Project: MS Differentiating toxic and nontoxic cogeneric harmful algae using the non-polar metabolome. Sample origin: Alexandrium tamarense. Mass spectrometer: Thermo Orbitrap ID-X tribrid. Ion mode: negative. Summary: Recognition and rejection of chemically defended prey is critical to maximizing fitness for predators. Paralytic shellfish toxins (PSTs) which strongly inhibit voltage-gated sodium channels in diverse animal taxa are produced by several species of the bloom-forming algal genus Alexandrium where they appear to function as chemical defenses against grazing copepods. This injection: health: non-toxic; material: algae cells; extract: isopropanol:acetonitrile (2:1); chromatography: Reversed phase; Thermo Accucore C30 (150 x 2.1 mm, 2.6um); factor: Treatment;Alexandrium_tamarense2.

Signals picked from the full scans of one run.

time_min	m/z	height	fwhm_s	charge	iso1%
2.28	755.884	1.6e5	4	-	-
2.29	839.564	2.5e5	5	-	-
2.30	343.285	5.3e5	5	-	-
2.30	299.099	2.2e5	19	-	-
2.30	293.176	1.8e5	6	-	-
2.30	835.441	1.5e5	4	-	-
2.30	569.348	1.5e5	4	-	-
2.31	729.491	5.0e5	4	1	40
2.31	741.354	4.6e5	3	1	53
2.31	667.479	4.6e5	13	-	-
2.31	555.426	4.1e5	8	-	-
2.31	672.388	2.9e5	4	-	-
2.31	897.445	2.8e5	5	1	77
2.31	697.490	2.7e5	8	-	-
2.31	471.333	2.7e5	4	-	-
2.31	599.453	2.4e5	6	-	-
2.31	379.234	2.3e5	2	-	-
2.31	765.552	2.3e5	13	1	51
2.31	549.417	2.3e5	9	-	-
2.31	887.483	2.1e5	4	-	-
2.31	584.425	1.8e5	4	-	-
2.31	752.446	1.6e5	8	-	-
2.31	192.989	1.3e5	10	-	-
2.31	536.441	1.3e5	4	-	-
2.32	449.364	6.3e5	4	1	26
2.32	541.412	6.0e5	9	1	47
2.32	447.297	6.0e5	4	1	23
2.32	655.473	5.7e5	2	1	44
2.32	593.346	5.2e5	3	1	45
2.32	425.306	4.8e5	3	-	-
2.32	843.428	4.5e5	3	-	-
2.32	767.462	4.2e5	3	-	-
2.32	428.158	3.8e5	3	1	36
2.32	657.336	3.7e5	2	-	-
2.32	524.360	3.5e5	5	1	44
2.32	709.490	3.3e5	6	-	-
2.32	641.463	3.1e5	16	-	-
2.32	437.258	3.0e5	3	-	-
2.32	989.549	2.9e5	6	1	88
2.32	409.263	2.6e5	4	-	-
2.32	519.370	2.6e5	4	-	-
2.32	377.282	2.5e5	3	-	-
2.32	508.410	2.5e5	12	-	-
2.32	449.312	2.4e5	3	-	-
2.32	861.493	2.4e5	3	-	-
2.32	502.376	2.3e5	4	-	-
2.32	612.456	2.3e5	11	-	-
2.32	816.527	2.3e5	4	-	-
2.32	897.534	2.2e5	6	-	-
2.32	682.498	2.1e5	13	-	-
2.32	749.428	2.1e5	6	-	-
2.32	285.244	2.0e5	7	-	-
2.32	651.411	1.8e5	8	-	-
2.32	640.451	1.8e5	9	-	-
2.32	711.542	1.6e5	3	-	-
2.32	809.579	1.5e5	2	-	-
2.32	749.521	1.5e5	4	-	-
2.32	771.469	1.5e5	4	-	-
2.32	482.430	1.4e5	4	-	-
2.32	823.558	1.3e5	6	-	-
2.32	739.448	1.2e5	4	-	-
2.32	877.499	6.5e5	3	1	58
2.32	656.333	3.8e5	2	-	-
2.32	899.460	3.2e5	6	-	-
2.32	453.290	3.2e5	2	-	-
2.32	755.382	2.6e5	4	-	-
2.32	425.164	2.6e5	2	-	-
2.32	737.521	2.4e5	15	-	-
2.32	570.445	2.2e5	5	-	-
2.32	819.469	1.6e5	9	-	-
2.32	1565.963	1.5e5	6	-	-
2.32	664.383	1.4e5	3	-	-
2.32	753.404	1.4e5	4	-	-
2.32	594.445	1.4e5	6	-	-
2.33	866.482	5.5e5	4	-	-
2.33	962.932	4.0e5	6	-	-
2.33	619.361	4.0e5	3	-	-
2.33	931.471	2.8e5	3	-	-
2.33	788.472	2.4e5	6	-	-
2.33	584.461	2.0e5	14	-	-
2.33	717.425	1.9e5	5	-	-
2.33	200.859	1.9e5	13	-	-
2.33	710.530	1.5e5	5	-	-
2.34	170.833	6.2e5	4	-	-
2.34	667.421	3.7e5	3	1	44
2.34	172.830	3.3e5	3	-	-
2.34	743.438	2.4e5	9	-	-
2.34	779.462	2.4e5	8	-	-
2.34	795.457	2.0e5	4	-	-
2.34	172.832	1.8e5	3	-	-
2.34	341.004	1.4e5	11	-	-
2.34	1365.977	1.3e5	10	-	-
2.35	890.564	3.3e5	11	1	67
2.35	168.836	3.3e5	4	-	-
2.35	895.544	3.0e5	9	-	-
2.35	411.359	2.0e5	2	-	-
2.36	1038.566	2.5e5	7	-	-
2.37	377.268	6.0e5	3	-	-
2.37	861.420	2.0e5	9	-	-
2.38	583.457	7.0e5	10	-	-
2.38	429.286	6.9e5	5	1	31
2.38	894.541	6.4e5	9	-	-
2.38	463.380	5.6e5	5	-	-
2.38	429.267	4.9e5	6	-	-
2.38	497.349	4.8e5	7	1	37
2.38	863.436	3.4e5	7	-	-
2.38	649.468	3.1e5	6	-	-
2.38	687.393	3.1e5	5	-	-
2.38	693.495	2.9e5	11	-	-
2.38	1053.520	2.8e5	10	-	-
2.38	793.442	2.4e5	4	-	-
2.38	899.549	2.3e5	2	-	-
2.38	598.440	2.2e5	15	-	-
2.38	528.436	2.0e5	9	-	-
2.38	353.142	1.9e5	3	-	-
2.39	493.391	8.0e5	5	-	-
2.39	537.417	7.5e5	6	1	38
2.39	842.491	6.6e5	4	1	51
2.39	430.195	6.2e5	5	1	38
2.39	421.275	6.1e5	3	-	-
2.39	765.446	5.3e5	3	-	-
2.39	909.525	5.3e5	4	1	50
2.39	611.489	5.0e5	7	1	35
2.39	623.452	4.8e5	7	1	43
2.39	651.484	4.7e5	13	-	-
2.39	597.473	4.3e5	6	-	-
2.39	443.302	4.2e5	3	-	-
2.39	669.437	3.7e5	3	-	-
2.39	598.328	3.6e5	3	-	-
2.39	905.494	3.3e5	7	1	77
2.39	837.548	3.1e5	9	-	-
2.39	683.510	3.0e5	9	-	-
2.39	759.451	3.0e5	3	-	-
2.39	751.536	2.9e5	8	-	-
2.39	707.510	2.9e5	9	-	-
2.39	847.486	2.9e5	7	-	-
2.39	383.353	2.8e5	6	-	-
2.39	669.377	2.7e5	4	-	-
2.39	895.510	2.7e5	4	-	-
2.39	607.385	2.5e5	4	-	-
2.39	341.269	2.4e5	3	-	-
2.39	723.505	2.3e5	22	-	-
2.39	355.285	2.2e5	3	-	-
2.40	469.354	7.8e5	4	1	28
2.40	921.525	6.8e5	5	1	60
2.40	907.510	6.0e5	4	-	-
2.40	775.477	5.7e5	3	-	-
2.40	869.473	5.5e5	6	1	64
2.40	607.458	5.5e5	9	1	57
2.40	637.468	5.4e5	14	-	-
2.40	784.427	5.2e5	3	-	-
2.40	625.468	5.2e5	12	1	46
2.40	625.504	4.6e5	6	1	43
2.40	653.500	4.6e5	6	1	43
2.40	618.377	4.3e5	4	-	-
2.40	585.364	3.6e5	3	-	-
2.40	509.362	3.3e5	3	-	-
2.40	327.290	3.3e5	4	-	-
2.40	767.441	2.9e5	6	-	-
2.40	553.389	2.9e5	3	-	-
2.40	849.501	2.9e5	9	-	-
2.40	663.484	2.9e5	4	-	-
2.40	380.280	2.8e5	3	-	-
2.40	563.431	2.8e5	5	-	-
2.40	821.484	2.6e5	11	-	-
2.40	524.405	2.6e5	4	-	-
2.40	885.569	2.5e5	4	-	-
2.40	655.479	2.5e5	11	-	-
2.40	963.657	2.5e5	4	-	-
2.40	781.477	2.5e5	4	-	-
2.40	641.500	2.4e5	7	-	-
2.40	499.401	1.8e5	4	-	-
2.40	484.373	1.8e5	5	-	-
2.40	795.563	1.8e5	16	-	-
2.40	668.482	1.7e5	12	-	-
2.41	353.306	8.0e5	3	-	-
2.41	623.489	6.6e5	8	1	43
2.41	595.457	6.5e5	12	1	51
2.41	497.386	6.3e5	4	-	-
2.41	521.422	5.8e5	4	-	-
2.41	787.427	5.7e5	3	1	48
2.41	527.433	5.4e5	10	-	-
2.41	757.420	5.2e5	2	1	38
2.41	329.248	5.1e5	2	-	-
2.41	637.505	4.9e5	5	-	-
2.41	579.426	4.8e5	5	-	-
2.41	785.426	4.6e5	3	1	68
2.41	427.201	4.4e5	4	-	-
2.41	883.510	4.4e5	3	-	-
2.41	695.510	4.3e5	6	1	44
2.41	709.526	4.2e5	7	-	-
2.41	643.338	3.9e5	3	-	-
2.41	708.423	3.7e5	4	-	-
2.41	723.542	3.5e5	7	-	-
2.41	892.579	3.5e5	13	-	-
2.41	355.321	3.5e5	4	-	-
2.41	160.974	3.1e5	7	-	-
2.41	853.543	3.1e5	6	1	48
2.41	737.557	3.0e5	6	-	-
2.41	701.428	2.9e5	6	-	-
2.41	649.505	2.9e5	7	-	-
2.41	569.478	2.7e5	4	-	-
2.41	725.521	2.7e5	6	-	-
2.41	367.321	2.6e5	3	-	-
2.41	855.559	2.6e5	11	-	-
2.41	441.395	2.4e5	9	-	-
2.41	627.484	2.4e5	13	-	-
2.41	743.396	2.3e5	5	-	-
2.41	493.427	2.1e5	3	-	-
2.41	471.333	2.0e5	4	-	-
2.41	779.568	1.9e5	20	-	-
2.41	881.538	1.9e5	4	-	-
2.42	297.244	7.7e5	4	-	-
2.42	581.478	7.7e5	12	-	-
2.42	675.425	6.9e5	3	-	-
2.42	639.484	6.1e5	13	1	36
2.42	579.462	6.1e5	5	-	-
2.42	513.417	5.8e5	6	1	34
2.42	569.442	5.4e5	13	1	36
2.42	481.427	5.0e5	4	-	-
2.42	645.437	4.8e5	3	-	-
2.42	681.494	4.7e5	4	-	-
2.42	621.473	4.7e5	7	1	50
2.42	173.436	4.6e5	9	-	-
2.42	801.492	4.4e5	3	-	-
2.42	653.463	4.3e5	22	1	54
2.42	876.585	4.3e5	4	-	-
2.42	665.500	4.1e5	12	1	57
2.42	679.515	4.0e5	9	1	47
2.42	1012.929	3.8e5	5	-	-
2.42	399.312	3.8e5	3	-	-
2.42	499.365	3.5e5	4	-	-
2.42	525.454	3.5e5	4	-	-
2.42	599.395	3.5e5	3	-	-
2.42	577.447	3.5e5	4	-	-
2.42	927.493	3.4e5	9	-	-
2.42	669.494	3.3e5	6	-	-
2.42	742.430	3.2e5	3	-	-
2.42	511.365	3.2e5	4	-	-
2.42	826.532	3.2e5	4	1	65
2.42	669.354	3.1e5	2	-	-
2.42	483.333	3.1e5	4	-	-
2.42	428.347	2.8e5	5	-	-
2.42	607.361	2.8e5	3	-	-
2.42	663.520	2.8e5	5	-	-
2.42	438.367	2.7e5	4	-	-
2.42	739.537	2.7e5	8	-	-
2.42	652.487	2.6e5	5	-	-
2.42	635.506	2.6e5	3	-	-
2.42	721.526	2.4e5	7	-	-
2.42	285.244	2.1e5	3	-	-
2.42	833.506	2.1e5	4	-	-
2.42	636.492	1.9e5	3	-	-
2.43	685.435	7.6e5	4	1	49
2.43	441.359	7.1e5	6	1	32
2.43	507.407	7.0e5	10	-	-
2.43	467.411	6.0e5	10	1	28
2.43	812.517	5.3e5	3	1	51
2.43	883.590	5.1e5	3	1	72
2.43	607.494	5.1e5	6	-	-
2.43	530.353	4.9e5	2	-	-
2.43	540.436	4.6e5	4	-	-
2.43	611.452	4.6e5	14	-	-
2.43	541.449	4.4e5	7	-	-
2.43	728.451	4.1e5	4	-	-
2.43	681.531	4.0e5	6	-	-
2.43	709.435	3.9e5	7	-	-
2.43	863.626	3.4e5	2	-	-
2.43	609.400	3.2e5	4	-	-
2.43	498.425	3.0e5	3	-	-
2.43	697.526	2.8e5	6	-	-
2.43	753.459	2.8e5	13	-	-
2.43	639.520	2.6e5	7	-	-
2.43	397.296	2.6e5	4	-	-
2.43	635.489	2.6e5	7	-	-
2.43	711.541	2.6e5	3	-	-
2.43	653.427	2.5e5	19	-	-
2.43	735.542	2.4e5	4	-	-
2.43	677.500	2.3e5	6	-	-
2.43	533.422	2.0e5	6	-	-
2.43	753.552	1.9e5	19	-	-
2.43	539.360	1.6e5	3	-	-
2.43	809.579	1.4e5	6	-	-
2.43	159.975	7.2e5	11	-	-
2.43	593.478	6.8e5	6	1	49
2.43	665.406	4.9e5	7	1	68
2.43	501.315	4.6e5	4	1	52
2.43	156.981	3.4e5	7	-	-
2.43	834.513	3.2e5	4	-	-
2.43	591.463	2.8e5	9	-	-
2.43	864.439	2.5e5	7	-	-
2.43	908.575	2.3e5	15	-	-
2.43	398.328	1.8e5	6	-	-
2.43	1005.544	1.8e5	6	-	-
2.43	667.442	1.7e5	10	-	-
2.44	401.291	4.1e5	5	-	-
2.44	803.474	2.8e5	14	1	44
2.44	536.361	2.3e5	2	-	-
2.44	835.533	2.2e5	3	-	-
2.44	447.276	2.1e5	10	-	-
2.45	867.559	7.0e5	4	1	53
2.45	576.354	6.1e5	2	-	-
2.45	925.476	5.3e5	4	1	49
2.45	438.267	2.4e5	3	-	-
2.45	842.564	2.0e5	3	-	-
2.45	475.358	1.9e5	2	-	-
2.45	911.549	1.6e5	2	-	-
2.46	1073.544	6.3e5	3	1	70
2.46	1255.870	3.5e5	3	1	56
2.46	703.443	3.5e5	9	1	52
2.46	558.310	3.3e5	3	-	-
2.46	591.365	3.3e5	3	-	-
2.46	962.932	3.2e5	7	-	-
2.46	621.377	3.1e5	3	1	39
2.46	825.444	2.5e5	4	-	-
2.46	1860.092	2.4e5	6	1	96
2.46	970.627	2.0e5	2	-	-
2.46	1006.547	1.9e5	4	-	-
2.46	625.395	1.6e5	3	-	-
2.46	881.574	1.4e5	3	-	-
2.46	709.407	1.3e5	3	-	-
2.47	299.259	7.7e5	5	1	19
2.47	441.203	5.6e5	4	-	-
2.47	952.545	5.0e5	4	2	89
2.47	842.527	3.4e5	4	-	-
2.47	855.436	2.3e5	3	-	-
2.47	929.542	2.0e5	6	2	125
2.47	465.302	1.9e5	4	-	-
2.47	817.420	1.3e5	2	-	-
2.47	874.569	1.3e5	8	-	-
2.48	932.590	5.7e5	6	1	70
2.48	755.470	4.3e5	3	1	43
2.48	405.268	2.5e5	4	-	-
2.48	899.517	2.4e5	6	-	-
2.48	778.496	1.7e5	3	-	-
2.48	609.346	1.4e5	4	-	-
2.48	989.486	1.3e5	3	-	-
2.49	857.575	2.3e5	5	-	-
2.49	613.410	1.9e5	3	-	-
2.49	842.423	1.8e5	3	-	-
2.49	373.010	1.8e5	6	-	-
2.49	764.517	1.8e5	4	-	-
2.49	930.574	1.7e5	3	-	-
2.49	522.426	1.3e5	7	-	-
2.49	358.994	1.2e5	3	-	-
2.49	192.989	1.2e5	9	-	-
2.50	808.477	7.9e5	3	1	49
2.50	325.275	5.1e5	4	-	-
2.50	582.482	2.8e5	11	-	-
2.50	729.459	2.5e5	7	1	50
2.50	485.349	2.1e5	7	-	-
2.50	623.142	2.0e5	4	-	-
2.50	654.377	1.6e5	3	-	-
2.50	846.475	1.6e5	4	-	-
2.50	721.453	1.2e5	10	-	-
2.50	613.395	1.2e5	4	-	-
2.51	631.396	5.8e5	4	1	37
2.51	667.421	5.2e5	8	1	49
2.51	848.553	4.7e5	7	1	54
2.51	832.558	4.2e5	6	1	41
2.51	403.264	3.9e5	3	-	-
2.51	742.444	3.5e5	3	1	56
2.51	872.575	1.9e5	7	-	-
2.51	749.485	1.8e5	4	-	-
2.51	1003.689	1.7e5	3	-	-
2.51	912.561	1.3e5	5	-	-
2.52	564.354	7.8e5	4	1	36
2.52	807.494	7.2e5	3	1	41
2.52	735.450	5.0e5	4	1	36
2.52	744.454	4.1e5	4	-	-
2.52	657.354	3.9e5	3	-	-
2.52	897.570	3.5e5	4	1	58
2.52	883.554	3.2e5	4	1	41
2.52	311.259	3.0e5	3	-	-
2.52	1062.926	2.7e5	6	-	-
2.52	525.254	2.5e5	3	-	-
2.52	409.369	2.4e5	8	-	-
2.52	665.483	2.0e5	3	-	-
2.52	513.381	2.0e5	5	-	-
2.52	431.338	1.8e5	3	-	-
2.52	682.534	1.8e5	11	-	-
2.52	831.527	1.8e5	8	-	-
2.52	259.002	1.6e5	11	-	-
2.52	469.030	1.5e5	8	-	-
2.52	767.568	1.5e5	6	-	-
2.52	405.017	1.5e5	7	-	-
2.52	773.483	1.4e5	8	-	-
2.52	652.487	1.4e5	4	-	-
2.52	749.557	1.2e5	8	-	-
2.52	226.995	1.2e5	4	-	-
2.52	793.583	1.2e5	4	-	-
2.53	789.493	7.0e5	4	1	50
2.53	641.315	5.4e5	3	1	32
2.53	581.329	5.2e5	3	1	39
2.53	555.329	3.8e5	3	1	47
2.53	962.636	1.8e5	3	1	78
2.53	669.531	1.7e5	7	-	-
2.53	355.019	1.6e5	13	-	-
2.53	581.515	1.5e5	7	-	-
2.53	546.345	1.4e5	6	-	-
